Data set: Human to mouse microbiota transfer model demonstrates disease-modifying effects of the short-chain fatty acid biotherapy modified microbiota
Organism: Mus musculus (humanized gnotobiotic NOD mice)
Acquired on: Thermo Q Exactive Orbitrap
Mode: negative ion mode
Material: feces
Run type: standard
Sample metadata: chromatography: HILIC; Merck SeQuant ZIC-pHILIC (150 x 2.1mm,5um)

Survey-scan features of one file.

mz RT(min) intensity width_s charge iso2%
180.942 18.75 2.4e5 33 - -
396.787 18.75 1.9e5 22 - -
118.942 18.77 2.1e6 36 - -
191.020 18.77 9.4e5 12 1 -
174.937 18.77 3.5e5 12 - -
192.910 18.77 2.9e5 69 - -
380.822 18.77 2.5e5 27 - -
260.873 18.78 6.6e5 28 - -
258.882 18.78 2.5e5 192 - -
358.841 18.78 2.4e5 24 - -
336.859 18.78 2.4e5 20 - -
300.866 18.78 1.9e5 34 - -
294.849 18.78 1.8e5 31 - -
254.855 18.80 2.1e5 24 - -
402.804 18.80 1.8e5 28 1 -
224.906 18.86 5.3e5 106 - -
96.970 19.02 4.6e5 6 - -
98.967 19.10 2.0e5 30 - -
146.966 19.29 2.4e5 113 - -
514.325 19.37 6.1e5 126 - -
98.967 19.41 1.8e5 7 - -
400.868 19.47 1.7e5 125 - -
487.306 19.52 4.2e5 133 1 -
515.328 19.52 1.8e5 121 - -
228.932 19.65 4.8e5 225 - -
96.970 19.74 6.4e5 51 - -
98.967 19.76 2.0e5 22 - -
334.896 19.84 2.2e5 138 - -
172.958 19.89 5.1e5 380 - -
294.904 19.95 2.0e5 150 - -
96.970 20.00 5.5e5 12 - -
394.851 20.10 3.2e5 307 - -
162.960 20.19 4.1e5 316 - -
96.970 20.48 5.8e5 17 - -
291.895 20.51 1.8e5 157 - -
98.967 20.53 2.3e5 54 - -
96.970 20.56 5.7e5 8 - -
96.970 20.69 5.9e5 12 - -
96.970 20.86 5.0e5 5 - -
96.970 21.07 5.9e5 14 - -
96.970 21.31 5.1e5 7 - -
222.915 21.52 8.4e5 477 - -
288.886 21.56 3.6e5 444 - -
341.869 21.56 1.8e5 246 - -
338.860 21.57 2.3e5 261 1 -
116.929 21.60 1.8e6 40 - -
134.895 21.60 3.7e5 40 - -
305.874 21.60 2.4e5 369 - -
194.906 21.64 1.0e6 40 - -
328.879 21.64 4.6e5 476 - -
235.905 21.65 3.9e5 401 - -
98.967 21.68 2.1e5 61 - -
195.906 21.68 1.7e5 39 - -
255.901 21.70 3.3e5 415 - -
262.907 21.72 4.1e5 474 - -
117.929 21.72 2.1e5 39 - -
98.967 22.10 2.0e5 36 - -
96.960 24.15 5.6e5 5 - -
90.971 25.84 2.8e6 383 - -
190.919 25.94 2.6e5 351 - -
285.878 26.33 2.6e5 369 - -
322.861 26.33 2.0e5 364 - -
164.939 26.36 2.5e5 342 - -
232.896 26.39 2.5e5 347 - -
100.004 26.41 1.7e5 37 - -
134.961 26.42 4.0e5 393 - -
90.971 26.44 2.9e6 69 - -
256.890 26.52 3.8e5 362 - -
252.892 26.55 2.6e5 354 - -
202.919 26.67 1.9e5 394 - -
296.885 26.68 1.8e5 262 - -
362.855 26.81 1.8e5 413 - -
335.852 26.81 1.7e5 248 - -
156.943 26.83 1.6e6 477 - -
388.834 26.92 2.3e5 395 - -
308.883 26.92 2.1e5 67 - -
100.004 26.99 1.7e5 23 - -
96.977 27.05 2.3e5 4 - -
146.966 27.07 2.3e6 7 - -
167.932 27.09 1.0e6 7 - -
169.929 27.09 3.3e5 7 - -
168.949 27.09 1.7e5 10 - -
100.004 27.10 2.3e5 8 - -
96.009 27.10 2.3e5 26 - -
293.176 27.12 2.4e6 12 1 2
236.105 27.12 7.6e5 11 - -
99.020 27.12 3.3e5 19 - -
114.020 27.12 2.3e5 58 - -
141.031 27.12 1.9e5 14 - -
96.970 27.13 2.0e6 14 1 36
313.931 27.13 5.8e5 9 - -
286.912 27.13 3.3e5 7 - -
188.897 27.13 2.8e5 6 - -
121.029 27.13 2.7e5 46 - -
138.031 27.13 1.9e5 18 - -
286.079 27.13 1.7e5 14 - -
235.953 27.15 2.0e6 10 - -
208.934 27.15 1.3e6 8 - -
166.984 27.15 5.5e5 11 - -
98.025 27.15 5.5e5 14 - -
